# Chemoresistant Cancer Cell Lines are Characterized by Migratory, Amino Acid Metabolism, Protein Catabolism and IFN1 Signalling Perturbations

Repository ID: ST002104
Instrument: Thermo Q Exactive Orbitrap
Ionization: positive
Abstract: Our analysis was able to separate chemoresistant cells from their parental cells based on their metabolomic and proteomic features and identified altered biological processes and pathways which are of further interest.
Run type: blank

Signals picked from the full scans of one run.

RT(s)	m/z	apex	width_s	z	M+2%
643	114.091	6.2e5	18	-	-
646	190.108	5.0e5	7	-	-
646	212.176	4.6e5	12	-	-
646	147.076	4.2e5	8	-	-
647	113.090	4.1e5	15	-	-
647	171.149	3.9e5	7	-	-
649	348.773	7.1e5	9	-	-
649	118.082	5.5e5	10	-	-
650	233.939	8.6e5	9	-	-
651	146.081	5.6e5	9	-	-
652	222.112	4.6e5	5	-	-
653	146.959	1.2e6	19	-	-
653	212.129	5.4e5	6	-	-
653	233.869	3.8e5	5	-	-
654	166.980	1.1e6	8	-	-
654	151.097	5.2e5	11	-	-
654	413.289	9.7e5	17	-	-
654	272.233	7.1e5	37	-	-
654	424.742	5.7e5	13	-	-
654	103.951	4.7e5	7	-	-
655	100.112	5.2e5	15	-	-
656	416.779	6.7e5	16	-	-
656	374.750	5.7e5	13	-	-
656	335.809	5.6e5	61	-	-
656	315.158	4.7e5	7	-	-
657	114.091	4.5e5	6	-	-
660	171.149	6.6e5	19	-	-
660	245.186	5.5e5	31	-	-
660	208.133	5.3e5	7	-	-
661	419.057	5.8e5	5	-	-
662	462.350	7.7e5	24	-	-
662	340.217	6.1e5	13	-	-
662	112.084	3.2e5	6	-	-
663	375.239	5.6e5	15	-	-
663	331.813	5.4e5	17	-	-
663	92.058	4.7e5	13	-	-
664	172.116	7.4e5	61	-	-
664	130.050	5.5e5	15	-	-
664	351.751	5.4e5	8	-	-
664	314.001	4.7e5	10	-	-
664	106.957	3.0e5	8	-	-
664	472.377	7.2e5	66	-	-
664	277.229	6.6e5	7	-	-
664	222.112	5.4e5	12	-	-
664	315.044	4.0e5	7	-	-
664	133.960	4.0e5	4	-	-
664	129.958	3.5e5	12	-	-
665	194.894	3.6e5	8	-	-
667	145.031	1.1e6	17	-	-
667	212.013	4.1e5	14	-	-
669	209.915	5.2e5	21	-	-
670	227.187	6.5e5	11	-	-
670	138.055	6.0e5	16	-	-
671	217.107	3.8e5	16	-	-
672	332.122	6.5e5	31	-	-
673	231.134	7.6e5	96	-	-
673	249.185	6.5e5	47	-	-
673	413.288	4.7e5	12	-	-
673	289.097	4.6e5	5	-	-
673	212.176	3.8e5	11	-	-
674	92.059	3.9e5	8	-	-
674	145.870	3.9e5	9	-	-
675	139.050	6.6e5	87	-	-
675	239.139	5.6e5	36	-	-
675	326.829	3.8e5	11	-	-
676	209.915	5.3e5	9	-	-
676	85.064	3.3e5	14	-	-
677	145.025	1.0e6	11	-	-
677	212.056	6.0e5	13	-	-
677	147.024	5.7e5	8	-	-
677	114.091	4.6e5	22	-	-
677	194.894	4.3e5	7	-	-
678	119.090	8.9e5	52	-	-
678	113.071	5.2e5	14	-	-
679	116.071	8.0e5	34	-	-
679	424.742	8.0e5	14	-	-
680	233.939	8.9e5	11	-	-
680	331.813	6.4e5	51	-	-
681	340.217	6.7e5	6	-	-
682	212.074	1.1e6	39	-	-
682	222.112	8.5e5	23	-	-
682	233.954	6.6e5	5	-	-
682	233.883	5.6e5	15	-	-
682	139.018	5.4e5	6	-	-
683	212.176	4.4e5	8	-	-
684	133.065	4.4e5	9	-	-
684	146.957	8.9e5	5	-	-
684	343.306	3.7e5	8	-	-
685	215.094	8.1e5	91	-	-
685	97.991	3.2e5	10	-	-
686	456.353	4.3e5	7	-	-
686	194.894	3.9e5	5	-	-
687	331.254	1.1e6	41	-	-
687	195.890	4.2e5	6	-	-
688	123.055	8.9e5	20	-	-
689	147.076	3.7e5	7	-	-
690	445.165	1.1e6	73	-	-
690	192.129	5.4e5	17	-	-
690	221.034	5.2e5	8	-	-
690	120.065	4.0e5	11	-	-
